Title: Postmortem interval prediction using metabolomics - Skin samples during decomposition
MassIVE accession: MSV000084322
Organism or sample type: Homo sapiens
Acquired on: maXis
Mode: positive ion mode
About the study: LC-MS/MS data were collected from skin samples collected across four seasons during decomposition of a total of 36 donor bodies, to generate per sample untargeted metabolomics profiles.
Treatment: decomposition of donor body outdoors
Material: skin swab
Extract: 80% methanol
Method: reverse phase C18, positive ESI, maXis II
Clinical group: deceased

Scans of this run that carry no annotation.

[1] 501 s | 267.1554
267.1515|100
209.1025|31
251.1786|18
173.0994|14
192.1000|12

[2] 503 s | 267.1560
267.1531|100
249.1423|22
215.1791|17

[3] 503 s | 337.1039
337.1032|100
263.2254|4
245.2250|3
321.3179|3
335.1783|3
221.2266|2
177.1676|2
175.1408|1
264.1952|1
189.1381|1
168.1531|1
207.1640|1
335.2735|1
94.0747|1
162.1357|1
170.1586|1
141.1322|1
268.2458|1
221.2104|1
111.1178|1
335.1339|1
322.3125|1

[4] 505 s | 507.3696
293.2074|100
213.1537|86
504.4096|79
505.3568|77
139.0891|75
153.1279|71
93.0715|70
179.0335|67
227.0914|64
323.3013|64
121.1125|63
231.1322|62
295.2358|62
163.1428|58
397.2724|58
252.1694|57
337.2656|57
505.1966|54
228.1961|52
229.1450|52
103.9594|50
290.2153|49

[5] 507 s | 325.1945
325.1934|100
221.1554|17
323.3011|17
190.0925|15
242.2056|15
164.0996|13
149.0885|12
285.2720|11
291.2088|8
139.1020|8
270.0990|6
265.2455|6
181.1604|6
321.1238|5
323.1647|4

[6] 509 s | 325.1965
323.2890|100
291.1842|77
209.1805|46
157.1049|37
256.2502|37
269.1433|35
323.1786|35
226.1435|34
255.2642|32
95.0805|27
265.2494|27
164.0964|26
177.1582|25
269.1258|25
136.9823|24
307.1326|24
323.2449|19

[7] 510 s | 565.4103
323.2892|100
283.1541|53
295.2282|34
563.4492|33
267.1729|31
562.4322|27
213.1458|26
137.0965|23
252.1310|22
210.1543|20
285.1637|20
563.3772|18
212.1385|17
173.1075|16
99.0831|16
198.1201|16
323.2441|16
291.2203|16
189.1097|16
306.2067|16
110.0967|15
277.1997|15

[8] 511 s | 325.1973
325.1931|100
107.0470|11
155.1057|9
207.1750|9
133.0796|8
245.1291|7
168.0863|7
170.1506|7
323.1616|7
212.0833|6
293.2111|6
323.2975|6
279.2124|6
156.8345|6
201.1534|6
247.2327|6
199.0245|5
307.2066|5
183.1010|5
228.1360|4

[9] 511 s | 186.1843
186.1810|100
184.9828|20
186.1462|18

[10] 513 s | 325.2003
325.1978|100
97.1045|12
323.1884|9
111.0742|8
213.1689|7
323.2940|7
305.2490|7
306.2692|6
127.1527|6
307.2615|6
209.1794|6
277.2099|5
97.0666|5
289.1765|5
223.1969|4
279.1997|4
283.2716|4
221.1104|4
285.0021|4
109.0906|3
305.3337|1
309.1851|1

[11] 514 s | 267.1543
267.1534|100
93.0730|24
233.1899|21
134.1061|18
113.0578|18
205.1751|16
216.2626|14

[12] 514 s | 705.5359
705.5400|100
365.1325|50
263.1583|48
277.1571|31
703.5048|28
310.2369|27
266.2108|24
351.2248|24
410.3230|24
168.1317|23
293.2080|22
377.2946|21
338.2362|21
251.1218|20
703.4567|18
310.2024|18
209.1061|17
409.3091|17
375.2917|16
251.1624|16
307.1803|16
361.1944|15

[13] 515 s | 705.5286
705.5290|100
365.1320|87
309.2356|69
263.1586|65
279.2193|64
375.2854|63
234.1261|52
703.4728|49
238.2091|46
251.1252|45
310.2337|42
377.3076|42
266.1961|41
267.2033|35
392.3114|35
703.5150|35
277.1733|34
168.1456|33
278.2211|32
408.3167|31
351.2084|31
365.0968|31

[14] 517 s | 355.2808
355.2787|100
81.0695|17
353.0738|14
335.2152|13
250.9863|12
353.3559|12
105.0615|12
190.8376|11
249.2133|11
353.2238|11
139.0462|11
277.1938|11
100.0858|10
281.2353|10
152.1541|9
185.1502|8
281.2047|8
107.0859|7
193.1302|7
294.2314|5

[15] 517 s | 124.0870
124.0870|100
124.0451|11
124.1143|6
123.9572|4

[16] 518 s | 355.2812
355.2787|100
279.2290|46
222.0501|33
183.1303|26
263.2408|26
353.3221|25
353.2704|20
142.1222|18
280.2416|16
219.1385|15
223.0486|15
168.0860|14
285.3010|13
169.1264|13
243.2019|13
335.2882|12
295.1640|11
297.2836|11
261.2290|10
285.2692|10
339.3235|7

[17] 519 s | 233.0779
233.0754|100
143.9361|2

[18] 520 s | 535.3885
277.1798|100
323.2982|73
533.3621|62
170.1184|55
381.2479|47
142.1227|44
282.2697|37
321.2408|37
94.9984|35
94.0750|35
532.4419|33
324.2840|30
253.1639|29
375.2823|28
299.3188|27
434.3415|27
278.1829|27
224.2041|26
368.2621|25
200.0436|25
295.2383|25
123.0779|24

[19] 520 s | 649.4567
337.1032|100
505.3512|46
531.3629|26
249.1079|20
647.4238|18
506.3525|17
505.2942|14
338.0810|13
632.4955|12
365.2317|11
139.1079|10
291.2481|10
307.1251|10
337.0547|10
354.2834|10
367.2566|10
492.3592|10
629.4417|10
646.4816|10
164.1364|9
357.2518|9
603.4095|9

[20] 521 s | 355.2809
355.2784|100
353.3592|16
179.1862|14
241.1762|13
284.3016|13
222.0536|12
277.2049|12
229.1687|12
225.1412|12
203.1453|11
123.1129|11
319.2227|11
353.3058|11
280.1865|10
353.2487|10
126.0992|10
300.2691|10
335.2550|10
111.0795|9
284.9526|9
313.3106|9
260.2071|9

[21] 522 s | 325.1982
325.1967|100
193.1123|9
153.1234|8
109.0684|8
297.0896|6
323.2928|6
149.0631|5
247.2473|5
269.1309|5
294.2071|4
144.0498|4
272.1630|4
308.2041|2

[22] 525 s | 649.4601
337.1063|100
649.4662|75
195.0958|31
459.3441|27
433.3357|21
338.1213|13
647.4843|12
460.3515|11
323.2977|10
333.2021|9
434.3492|9
435.3169|9
115.0740|9
237.1084|9
646.5150|8
435.3445|8
168.1415|8
309.2124|8
311.0711|8
367.1907|8
337.2684|7
177.0879|7

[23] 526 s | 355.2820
355.2791|100
353.2066|10
263.2344|10
167.1031|9
284.2917|8
353.2548|8
176.0448|5
181.1585|5
280.2393|3

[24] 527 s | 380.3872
380.3858|100
95.0876|20
184.1488|19
198.1670|18
268.8343|15
240.2287|14
108.0332|14
192.1375|14
123.0749|13
378.3254|12
148.0650|12
238.2072|11
189.0954|11
189.1121|10
363.2557|10
252.2412|9
189.1488|8
224.0827|7

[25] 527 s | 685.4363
685.4271|100
233.1684|14
117.0908|9
97.0616|8
175.1338|8
291.2070|8
351.2590|7
682.5189|7
279.2146|7
211.1269|5
541.3716|5
441.2287|5
595.3457|5
237.0977|5
642.4011|5
541.4074|5
310.2463|5
425.3171|5
157.1093|5
101.0840|5
115.0785|5
425.3661|5

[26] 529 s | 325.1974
325.1942|100
323.2885|10
135.0508|5
211.0540|4
279.2267|4
125.0946|4
205.1977|4
221.1867|4
291.1893|3
239.1255|3
275.1537|3
109.1020|3
289.1354|2
113.0981|2
207.1801|2
255.2581|2
269.1217|2
256.2624|2
323.1650|1

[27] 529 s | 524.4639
260.2214|100
242.2060|92
227.1557|50
261.2328|47
224.1930|44
506.4557|41
182.1613|39
193.1629|35
259.2201|34
522.4114|33
163.1447|32
154.1250|29
335.2702|27
353.2893|27
105.0660|27
262.1922|27
179.1517|26
109.0628|26
228.1571|25
269.1658|25
142.1280|24
131.0872|24

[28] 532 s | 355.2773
355.2805|100
163.1017|15
259.1549|13
161.0973|12
135.1266|11
353.2062|10
213.1543|10
271.1652|9
286.3412|9
280.2202|7
353.3501|7
222.0586|6
285.8758|3

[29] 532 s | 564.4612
564.4617|100
290.2078|44
308.2213|32
210.1490|27
277.1928|23
269.2426|21
562.4152|19
279.2225|19
297.2780|19
255.1832|16
291.2129|16
319.2292|15
223.1646|14
264.2675|14
193.1128|14
109.1037|13
439.3169|13
561.3057|13
163.0743|13
99.0800|12
147.1192|12
213.1315|12

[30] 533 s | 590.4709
590.4769|100
210.1440|26
290.2162|25
192.1365|23
308.2200|17
333.2010|11
309.2362|10
588.4512|9
326.2420|9
95.0874|8
293.2083|8
295.2678|8
291.2155|7
208.1358|6
587.4653|6
295.2081|6
308.1810|6
309.2107|5
273.1872|5
291.1805|5
174.1145|5
190.1204|5

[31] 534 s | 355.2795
355.2766|100
108.0424|20
252.2237|17
181.1540|16
97.1043|15
122.0974|13
295.2338|13
141.1188|12
183.1356|11
239.2221|11
277.1873|11
247.2438|11
281.1201|10
339.3007|9
312.1685|4
351.7966|4

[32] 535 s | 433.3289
433.3231|100
329.2311|22
166.0908|17
399.3265|15
431.2967|14
88.1073|12
288.1796|11
344.2371|10
407.3138|10
167.1191|8
320.3264|8
417.2618|8
431.2381|8
330.2858|6

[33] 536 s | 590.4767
590.4734|100
290.2090|19
308.2187|16
309.2255|8
588.4526|7
210.1485|6
173.1138|5
324.2255|5
326.2315|5
208.1308|4
291.2152|4
192.1328|4
275.1982|4
335.2541|4
95.0837|4
317.2083|3
295.2209|3
211.1322|3
189.1145|3
251.1938|3
293.2017|3
193.1431|3

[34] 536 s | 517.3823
517.3797|100
515.3851|23
109.0654|23
238.1748|22
282.0476|22
199.1434|20
94.0605|19
234.2109|18
237.2050|16
133.0298|16
236.1798|15
389.2835|15
315.2708|14
279.2264|14
390.1867|13
386.2395|12
289.1511|11
323.2792|11
349.2357|11
177.0718|11
200.1580|10
326.1913|9

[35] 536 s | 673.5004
673.4976|100
671.4742|16
588.4244|6
412.2818|6
195.1087|6
377.3351|5
96.0851|5
376.2705|5
491.2950|5
186.1310|5
585.4555|5
103.0365|5
135.1195|5
319.2078|5
461.9552|5
505.3063|5
671.6920|5
390.2360|5
162.1236|5
277.2072|5
359.3052|5
670.5208|5

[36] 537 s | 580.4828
298.2396|100
580.4814|95
240.1930|82
316.2493|35
323.2821|34
324.2964|22
269.2424|21
324.2644|12
185.1526|11
299.1924|11
241.2020|11
578.3182|11
135.0878|10
298.1653|10
296.2260|9
129.0943|9
170.1823|9
212.1408|9
305.2862|9
177.1620|9
171.1195|8
249.1812|8

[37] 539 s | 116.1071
116.1065|100
116.0813|26
115.0744|10

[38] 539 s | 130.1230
130.1233|100
130.0584|19
130.1711|5

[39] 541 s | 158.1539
158.1513|100
111.1187|16
102.0919|15
141.0657|15
140.1106|12

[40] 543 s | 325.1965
325.1935|100
307.2317|11
266.1004|10
279.2016|9
279.3040|9
226.1783|9
213.1475|7
193.1032|5
283.2728|5
187.1571|4
323.3795|4
278.7267|2

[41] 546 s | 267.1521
267.1558|100
141.1254|24
151.1183|23
123.0860|20
249.2296|14
251.1989|12
249.1677|11
111.0835|10
75.0604|4

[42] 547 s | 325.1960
325.1977|100
315.0007|13
323.2823|13
109.0927|12
323.2365|12
238.1775|11
185.1387|11
136.9985|9
284.2993|8
245.2180|7
323.1398|7
194.0665|7
309.1888|7
303.3746|3

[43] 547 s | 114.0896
114.0906|100
114.1267|29
114.0552|18

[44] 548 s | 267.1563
267.1558|100
163.1066|13
265.1245|10
249.1429|8
223.2069|7
211.1459|7
210.1062|4
151.1085|3

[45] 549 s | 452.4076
452.4077|100
324.3004|13
126.1304|13
111.0851|13
155.1063|13
352.3165|12
173.1070|10
109.0751|10
161.1251|10
379.3143|9
178.1039|9
434.3527|9
278.2552|9
265.2581|8
292.1508|8
378.2731|8
281.1091|8
279.2491|7
255.2588|7
437.1145|6
400.3022|6
436.3789|6

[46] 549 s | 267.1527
267.1521|100
249.1750|19
221.1529|17
129.1099|12
251.1968|9
195.1414|9
153.0161|5
166.1179|5

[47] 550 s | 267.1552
267.1515|100
95.0495|20
119.0333|19
179.0517|11
249.1158|10
152.1144|9
187.9003|5

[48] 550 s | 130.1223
130.1243|100
87.0590|21
98.0562|21

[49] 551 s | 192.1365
192.1356|100
105.0689|19
122.0957|16
114.0892|11
106.0722|5

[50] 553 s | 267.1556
267.1539|100
249.1374|18
189.1072|14
181.1094|12
107.0826|10
250.1564|8
265.2354|7
238.2189|4

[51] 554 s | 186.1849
186.1822|100
168.1111|9
139.0805|8
128.1049|7
144.1369|7
158.1248|5

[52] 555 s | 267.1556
267.1544|100
205.1691|26
249.1263|15
233.1506|13
183.0717|12
251.1626|9
251.2033|5
218.8482|4

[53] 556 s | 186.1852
186.1829|100
179.9728|7
169.1776|6
168.1399|5

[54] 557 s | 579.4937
279.2276|100
297.2404|97
183.1385|80
179.1433|60
577.4732|45
277.2241|43
576.5253|38
99.0838|35
278.2224|34
261.1975|33
295.2213|33
297.2054|26
579.4913|23
298.2373|22
267.1508|21
351.2751|19
365.1381|19
478.3880|19
300.1065|18
299.2386|18
117.0935|17
232.1644|17

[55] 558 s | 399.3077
399.3130|100
121.0687|11
397.2980|11
145.0913|10
397.2184|9
383.2333|7
139.0769|6
293.2072|6
299.1534|6
271.1773|5
313.2113|5
337.1009|5
380.3830|4
397.3735|4
379.3257|4
298.2043|3

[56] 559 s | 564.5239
282.2775|100
263.2446|98
269.2426|81
245.2183|70
546.5112|61
562.4639|54
282.2144|47
97.1065|46
547.4692|43
277.2174|42
321.2715|39
281.2415|38
279.2215|37
307.2711|37
561.4204|36
322.2289|36
251.1266|35
288.2415|33
308.2208|33
263.2159|32
300.2685|32
183.1205|32

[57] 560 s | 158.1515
158.1537|100
117.9377|18
141.0921|17

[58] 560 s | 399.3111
296.0865|100
327.2094|97
175.1373|95
151.1083|82
200.0599|78
187.1212|75
221.1941|63
113.0347|57
233.8297|55
383.3521|40

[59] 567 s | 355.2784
355.2837|100
123.1228|12
165.0896|10
277.2184|9
283.1754|9
81.0629|9
352.3558|8
275.1223|8
263.2060|8
168.1137|6
345.2507|3

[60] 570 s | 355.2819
355.2796|100
279.2285|8
223.0614|7
353.2744|6
318.2675|6
353.1837|6
337.2812|5
111.1052|3
